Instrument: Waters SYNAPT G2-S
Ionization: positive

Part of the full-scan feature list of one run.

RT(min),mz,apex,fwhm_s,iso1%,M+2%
0.11,199.177,1.8e2,3,-,-
0.11,128.080,6.3e1,4,-,-
0.11,384.561,2.5e2,4,-,-
0.11,161.092,1.4e2,4,-,-
0.12,121.027,6.3e1,5,-,-
0.13,126.075,9.2e1,4,-,-
0.14,170.126,1.4e2,3,-,-
0.15,384.554,2.1e2,3,-,-
0.15,157.040,2.0e2,4,-,-
0.16,194.116,3.3e2,2,-,-
0.16,301.072,1.3e2,3,-,-
0.16,161.095,1.2e2,3,-,-
0.17,125.025,1.2e2,3,-,-
0.18,177.124,2.6e2,1,-,-
0.20,170.093,2.0e2,2,-,-
0.20,429.031,1.6e2,4,-,-
0.20,365.098,1.3e2,4,-,-
0.21,124.023,3.3e2,7,-,-
0.21,72.044,9.4e1,4,-,-
0.21,268.889,8.8e1,4,-,-
0.21,183.110,2.3e2,4,-,-
0.21,136.927,1.4e2,4,-,-
0.22,122.058,1.3e2,2,-,-
0.25,293.103,1.2e2,4,-,-
0.25,384.558,1.9e2,5,-,-
0.25,142.033,1.2e2,4,-,-
0.25,281.091,8.7e1,4,-,-
0.26,194.117,2.5e2,2,-,-
0.26,281.096,2.4e2,2,-,-
0.26,301.068,1.1e2,5,-,-
0.28,157.041,1.9e2,2,-,-
0.28,161.093,1.3e2,5,-,-
0.29,111.090,2.7e2,2,-,-
0.29,507.988,7.3e1,6,-,-
0.29,170.097,1.3e2,2,-,-
0.31,150.111,3.2e2,2,-,-
0.31,149.022,2.7e2,1,-,-
0.31,413.258,1.9e2,4,-,-
0.31,197.126,1.5e2,2,-,-
0.32,139.046,1.2e2,2,-,-
0.32,157.040,2.7e2,1,-,-
0.32,171.146,2.4e2,3,-,-
0.32,219.054,1.4e2,1,-,-
0.32,170.093,1.4e2,2,-,-
0.34,768.107,1.8e2,6,-,-
0.35,132.101,1.3e2,4,-,-
0.36,125.023,2.0e2,4,-,-
0.36,170.127,1.6e2,3,-,-
0.36,167.030,7.7e1,3,-,-
0.37,149.021,3.2e2,7,-,-
0.37,161.091,1.2e2,6,-,-
0.37,222.110,8.8e1,3,-,-
0.37,105.032,8.5e1,5,-,-
0.38,219.050,1.1e2,7,-,-
0.38,428.023,2.9e2,3,-,-
0.38,145.096,7.6e1,3,-,-
0.38,195.118,7.2e1,3,-,-
0.38,110.070,1.1e2,3,-,-
0.39,183.111,2.1e2,2,-,-
0.40,384.557,1.7e2,6,-,-
0.40,429.233,7.8e1,5,-,-
0.41,140.000,1.7e2,4,-,-
0.42,136.058,2.1e2,2,-,-
0.42,150.107,9.8e1,4,-,-
0.46,128.952,2.2e2,3,-,-
0.46,301.071,1.2e2,9,-,-
0.46,156.074,1.0e2,3,-,-
0.47,281.094,1.3e2,4,-,-
0.48,82.997,3.4e2,14,-,-
0.48,171.146,2.1e2,5,-,-
0.48,124.020,2.2e2,1,-,-
0.48,136.929,1.7e2,3,-,-
0.48,139.048,1.3e2,7,-,-
0.48,126.020,1.1e2,4,-,-
0.48,150.110,2.5e2,5,-,-
0.48,187.121,1.6e2,3,-,-
0.48,219.053,1.0e2,2,-,-
0.49,136.061,3.2e2,3,-,-
0.49,102.967,9.1e1,3,-,-
0.50,157.041,2.5e2,2,-,-
0.50,161.093,1.7e2,3,-,-
0.50,155.151,1.4e2,3,-,-
0.51,170.126,1.1e2,2,-,-
0.52,182.186,1.6e2,1,-,-
0.52,121.038,6.2e1,3,-,-
0.52,155.117,5.2e1,2,-,-
0.53,413.259,1.2e2,3,-,-
0.53,429.233,1.0e2,2,-,-
0.54,384.556,2.9e2,3,-,-
0.54,428.030,2.4e2,3,-,-
0.54,157.040,1.9e2,4,-,-
0.54,219.053,1.6e2,2,-,-
0.54,507.990,1.1e2,3,-,-
0.54,125.023,1.0e2,3,-,-
0.55,136.929,1.9e2,2,-,-
0.55,210.110,1.0e2,5,-,-
0.56,89.070,7.8e1,4,-,-
0.57,256.959,1.9e2,7,-,-
0.57,152.054,1.7e2,3,-,-
0.57,105.031,9.5e1,3,-,-
0.57,132.100,1.1e2,2,-,-
0.57,197.127,6.3e1,2,-,-
0.58,122.059,1.6e2,2,-,-
0.58,99.977,7.9e1,3,-,-
0.58,281.094,1.4e2,1,-,-
0.59,175.051,1.3e2,3,-,-
0.60,179.104,1.4e2,1,-,-
0.61,256.959,2.8e2,2,-,-
0.61,140.000,1.6e2,2,-,-
0.61,768.099,9.3e1,9,-,-
0.61,177.124,1.5e2,5,-,-
0.61,413.257,1.2e2,3,-,-
0.64,170.095,1.4e2,4,-,-
0.64,759.212,9.3e1,4,-,-
0.64,104.991,5.9e1,4,-,-
0.66,132.100,1.1e2,2,-,-
0.66,133.062,8.2e1,4,-,-
0.67,171.146,2.4e2,5,-,-
0.67,105.032,8.9e1,3,-,-
0.67,126.075,8.7e1,2,-,-
0.68,150.109,3.1e2,1,-,-
0.68,140.000,2.5e2,2,-,-
0.68,240.981,2.2e2,2,-,-
0.68,281.094,1.7e2,2,-,-
0.70,214.952,1.7e2,4,-,-
0.70,768.102,1.0e2,2,-,-
0.71,174.124,2.2e2,1,-,-
0.71,136.929,1.4e2,7,-,-
0.71,507.993,1.1e2,5,-,-
0.72,182.186,1.9e2,4,-,-
0.72,84.994,1.7e2,2,-,-
0.72,187.122,1.6e2,4,-,-
0.73,142.033,1.0e2,2,-,-
0.74,157.041,2.8e2,3,-,-
0.74,219.053,2.6e2,1,-,-
0.74,170.125,1.3e2,6,-,-
0.74,126.019,1.1e2,3,-,-
0.74,183.110,3.2e2,4,-,-
0.74,177.124,1.5e2,3,-,-
0.75,768.106,1.2e2,3,-,-
0.75,195.118,1.0e2,5,-,-
0.75,139.048,6.2e1,3,-,-
0.76,199.175,8.7e1,2,-,-
0.77,145.093,5.0e1,4,-,-
0.78,111.090,2.7e2,1,-,-
0.78,197.125,1.5e2,7,-,-
0.79,210.108,8.2e1,4,-,-
0.79,219.053,1.8e2,7,-,-
0.79,365.097,1.4e2,6,-,-
0.79,214.950,1.1e2,4,-,-
0.79,142.033,9.0e1,3,-,-
0.79,135.041,8.4e1,2,-,-
0.79,126.100,7.8e1,3,-,-
0.81,136.059,3.2e2,3,-,-
0.82,149.021,2.5e2,3,-,-
0.82,161.093,1.9e2,6,-,-
0.82,83.999,1.1e2,5,-,-
0.82,177.125,1.2e2,4,-,-
0.83,256.959,3.5e2,4,-,-
0.84,202.920,5.6e1,5,-,-
0.88,428.024,2.8e2,7,-,-
0.88,172.939,1.2e2,5,-,-
0.89,170.126,1.8e2,3,-,-
0.89,152.054,9.8e1,4,-,-
0.90,136.061,3.2e2,5,-,-
0.90,157.973,5.5e1,4,-,-
0.90,140.001,1.9e2,1,-,-
0.91,199.177,1.8e2,11,-,-
0.92,171.146,2.7e2,8,-,-
0.92,132.100,9.6e1,5,-,-
0.92,183.111,2.9e2,7,-,-
0.92,128.952,2.2e2,3,-,-
0.92,136.930,1.9e2,2,-,-
0.92,126.020,1.1e2,2,-,-
0.93,82.997,3.6e2,2,-,-
0.93,759.212,1.2e2,3,-,-
0.93,139.051,8.8e1,3,-,-
0.94,177.126,1.6e2,5,-,-
0.95,195.116,2.0e2,3,-,-
0.95,124.024,3.4e2,3,-,-
0.95,384.560,3.0e2,3,-,-
0.95,125.024,1.5e2,2,-,-
0.95,768.110,8.3e1,4,-,-
0.97,139.999,2.9e2,1,-,-
0.97,392.545,1.7e2,3,-,-
0.98,170.127,1.4e2,3,-,-
0.98,101.007,1.1e2,2,-,-
0.98,381.074,2.3e2,3,-,-
0.98,444.024,1.6e2,2,-,-
0.98,187.123,1.3e2,4,-,-
0.99,768.101,1.8e2,1,-,-
0.99,175.051,1.8e2,2,-,-
0.99,408.546,7.2e1,3,-,-
0.99,157.041,2.3e2,3,-,-
0.99,838.040,1.2e2,3,-,-
0.99,338.963,6.3e1,2,-,-
1.00,822.070,3.3e2,2,-,-
1.00,419.525,3.0e2,7,-,-
1.00,832.086,2.2e2,4,-,-
1.00,281.096,1.4e2,4,-,-
